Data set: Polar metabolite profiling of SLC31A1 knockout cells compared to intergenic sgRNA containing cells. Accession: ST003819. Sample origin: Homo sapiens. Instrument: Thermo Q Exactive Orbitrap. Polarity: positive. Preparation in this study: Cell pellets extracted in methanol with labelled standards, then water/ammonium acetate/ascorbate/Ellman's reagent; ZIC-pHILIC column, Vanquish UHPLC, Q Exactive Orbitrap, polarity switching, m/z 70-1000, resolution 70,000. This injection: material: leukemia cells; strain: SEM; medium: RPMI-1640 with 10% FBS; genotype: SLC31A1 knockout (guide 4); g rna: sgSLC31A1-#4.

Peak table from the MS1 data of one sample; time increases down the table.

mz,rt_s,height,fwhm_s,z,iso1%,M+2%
446.222,236,4.4e5,13,-,-,-
357.129,236,4.4e5,40,-,-,-
276.107,236,3.8e5,40,-,-,-
116.071,236,3.6e5,22,-,-,-
185.056,236,2.4e5,31,-,-,-
214.071,238,1.8e6,65,1,15,-
200.092,238,1.6e6,21,1,13,-
189.087,238,1.5e6,17,-,-,-
85.076,238,4.5e5,8,-,-,-
207.076,238,3.1e5,16,-,-,-
143.154,238,2.6e5,28,-,-,-
140.034,238,2.5e5,55,-,-,-
242.102,239,9.3e5,25,-,-,-
268.081,239,8.9e5,20,1,19,-
245.065,239,8.6e5,15,-,-,-
229.118,239,7.1e5,20,-,-,-
224.092,239,3.8e5,21,-,-,-
175.060,239,3.7e5,10,-,-,-
226.119,240,6.2e5,31,-,-,-
846.903,240,5.0e5,21,1,40,26
445.725,240,4.6e5,45,-,-,-
282.097,240,2.5e5,42,-,-,-
195.076,241,1.0e6,34,-,-,-
283.092,241,6.6e5,17,-,-,-
446.229,241,5.1e5,44,-,-,-
343.113,241,4.6e5,9,-,-,-
113.073,241,2.6e5,15,-,-,-
136.039,241,2.5e5,24,-,-,-
119.090,241,2.4e5,33,-,-,-
104.071,242,1.9e6,18,-,-,-
227.102,242,1.9e6,22,1,11,-
214.091,242,1.1e6,50,-,-,-
234.097,242,9.1e5,28,-,-,-
230.102,242,7.9e5,31,-,-,-
229.082,242,6.2e5,26,-,-,-
446.019,242,5.9e5,39,-,-,-
446.003,243,1.0e6,7,-,-,-
298.092,243,3.7e5,30,-,-,-
256.045,243,3.1e5,20,-,-,-
328.102,243,2.2e5,41,-,-,-
411.944,244,1.1e6,39,-,-,-
74.060,244,7.8e5,16,-,-,-
301.103,244,4.7e5,22,-,-,-
241.150,244,3.8e5,24,-,-,-
304.102,244,3.4e5,25,-,-,-
262.201,244,2.9e5,14,-,-,-
502.004,244,2.8e5,16,-,-,-
279.159,244,2.3e5,42,-,-,-
288.107,246,4.5e5,44,-,-,-
447.941,246,2.5e5,32,-,-,-
191.081,247,6.0e5,15,-,-,-
189.123,247,2.8e5,20,-,-,-
247.082,248,4.3e5,23,-,-,-
212.103,248,2.6e5,13,-,-,-
112.050,248,2.6e5,13,-,-,-
259.129,248,2.6e5,52,-,-,-
841.948,249,1.5e6,32,-,-,-
172.097,249,4.4e5,16,-,-,-
180.087,250,1.1e6,24,-,-,-
205.090,250,4.1e5,30,-,-,-
843.946,251,5.1e5,22,-,-,-
336.023,251,3.6e5,21,-,-,-
109.052,251,3.0e5,8,-,-,-
449.981,251,2.7e5,14,-,-,-
168.113,251,2.7e5,22,-,-,-
469.201,251,2.2e5,9,-,-,-
314.087,252,1.0e6,19,1,17,-
203.103,252,9.9e5,30,-,-,-
112.087,252,5.1e5,9,-,-,-
240.098,252,2.4e5,33,-,-,-
318.118,252,2.2e5,34,-,-,-
258.080,254,5.1e5,47,-,-,-
175.071,254,4.9e5,10,-,-,-
217.104,254,2.5e5,9,-,-,-
173.044,255,6.7e5,11,-,-,-
272.113,255,4.1e5,47,-,-,-
262.092,256,8.9e5,34,-,-,-
143.072,256,6.6e5,11,-,-,-
107.060,258,9.0e5,7,1,13,-
446.003,258,8.5e5,16,-,-,-
337.031,258,4.9e5,13,-,-,-
154.044,258,3.5e5,165,-,-,-
151.087,258,3.4e5,38,-,-,-
103.086,258,2.7e5,13,-,-,-
126.074,259,1.9e6,7,-,-,-
101.071,259,1.4e6,5,-,-,-
97.076,259,1.2e6,5,-,-,-
143.073,259,8.6e5,19,-,-,-
85.076,259,6.4e5,10,-,-,-
110.071,259,5.1e5,16,-,-,-
133.076,259,2.6e5,21,-,-,-
842.951,261,6.1e5,29,-,-,-
132.066,261,5.0e5,18,-,-,-
202.071,262,1.1e6,40,-,-,-
221.059,262,1.0e6,16,-,-,-
172.060,262,7.1e5,36,-,-,-
228.098,262,4.6e5,16,-,-,-
241.099,262,3.0e5,17,-,-,-
126.055,263,1.5e6,14,-,-,-
220.081,263,1.4e6,19,1,13,-
134.081,263,6.4e5,11,-,-,-
94.052,263,4.5e5,7,-,-,-
80.049,263,2.4e5,22,-,-,-
90.108,263,2.4e5,8,-,-,-
198.095,263,2.2e5,21,-,-,-
137.082,264,2.2e6,6,-,-,-
101.071,264,2.0e6,7,-,-,-
97.076,264,2.0e6,7,-,-,-
140.082,264,1.8e6,6,-,-,-
151.098,264,1.5e6,7,-,-,-
136.087,264,1.4e6,5,-,-,-
107.060,264,1.2e6,9,-,-,-
167.093,264,9.4e5,7,-,-,-
163.098,264,9.3e5,8,-,-,-
98.071,264,9.2e5,6,-,-,-
179.093,264,8.5e5,11,-,-,-
155.093,264,7.8e5,7,-,-,-
152.082,264,7.1e5,7,-,-,-
187.071,264,6.9e5,16,-,-,-
175.098,264,6.7e5,7,-,-,-
217.119,264,6.2e5,9,-,-,-
123.066,264,6.1e5,8,-,-,-
166.098,264,6.0e5,7,-,-,-
126.066,264,5.5e5,10,-,-,-
148.087,264,4.9e5,13,-,-,-
191.093,264,4.6e5,7,-,-,-
184.108,264,4.3e5,19,-,-,-
207.124,264,3.6e5,14,-,-,-
115.087,264,3.5e5,8,-,-,-
236.113,264,3.3e5,17,-,-,-
117.066,264,2.9e5,10,-,-,-
257.150,264,2.7e5,23,-,-,-
142.098,264,2.4e5,14,-,-,-
219.098,264,2.3e5,49,-,-,-
143.126,265,1.4e6,16,-,-,-
143.089,265,1.3e6,14,-,-,-
179.081,265,1.3e6,15,-,-,-
130.050,265,9.6e5,25,-,-,-
238.092,265,5.8e5,17,-,-,-
143.069,265,4.5e5,8,-,-,-
143.037,266,1.2e6,7,-,-,-
143.092,266,5.4e5,15,-,-,-
266.050,266,2.6e5,15,-,-,-
197.092,267,1.8e6,26,-,-,-
112.039,267,1.6e6,21,-,-,-
414.035,267,8.0e5,10,-,-,-
210.134,267,5.1e5,16,-,-,-
215.099,267,4.0e5,10,-,-,-
413.781,267,3.4e5,21,-,-,-
194.092,267,3.3e5,17,-,-,-
216.100,267,2.8e5,15,-,-,-
399.082,269,3.3e5,18,-,-,-
90.108,269,3.0e5,7,-,-,-
413.775,269,2.9e5,14,-,-,-
414.225,269,2.5e5,15,-,-,-
167.045,270,2.4e5,11,-,-,-
346.113,271,2.4e5,28,-,-,-
217.082,272,8.3e5,22,-,-,-
233.092,272,8.0e5,15,-,-,-
199.071,272,8.0e5,29,-,-,-
89.997,273,1.0e6,21,-,-,-
294.113,273,8.3e5,14,-,-,-
122.060,273,7.4e5,13,1,15,-
259.045,273,3.7e5,30,-,-,-
457.200,273,3.3e5,17,-,-,-
246.097,274,2.2e6,29,1,13,-
218.139,274,3.5e5,16,-,-,-
191.081,275,7.7e5,15,-,-,-
414.028,275,5.6e5,7,-,-,-
82.052,275,4.1e5,14,-,-,-
130.063,275,3.7e5,10,-,-,-
243.050,275,3.1e5,22,-,-,-
413.786,277,3.3e5,22,-,-,-
205.064,277,2.4e5,14,-,-,-
83.060,278,2.3e6,9,1,6,-
97.076,278,1.5e6,8,-,-,-
164.082,278,8.7e5,13,-,-,-
154.097,278,7.9e5,9,-,-,-
136.087,278,5.5e5,6,-,-,-
127.087,278,3.9e5,6,-,-,-
165.113,278,3.0e5,10,-,-,-
413.960,278,2.6e5,8,-,-,-
211.071,278,2.3e5,38,-,-,-
89.997,279,1.2e6,7,-,-,-
810.007,279,3.1e5,11,-,-,-
141.066,280,1.9e6,17,1,11,-
224.055,280,1.6e6,20,1,13,-
129.071,280,3.0e5,7,-,-,-
135.055,283,3.3e5,17,-,-,-
200.055,285,1.8e6,39,1,11,-
344.097,285,5.9e5,21,-,-,-
241.154,285,5.4e5,17,-,-,-
120.065,286,2.3e6,6,-,-,-
83.060,286,1.9e6,11,-,-,-
129.105,287,1.1e6,5,-,-,-
182.045,288,7.0e5,40,-,-,-
299.123,290,3.5e5,21,-,-,-
413.772,290,2.6e5,15,-,-,-
413.968,291,5.7e5,55,-,-,-
310.128,291,2.4e5,31,-,-,-
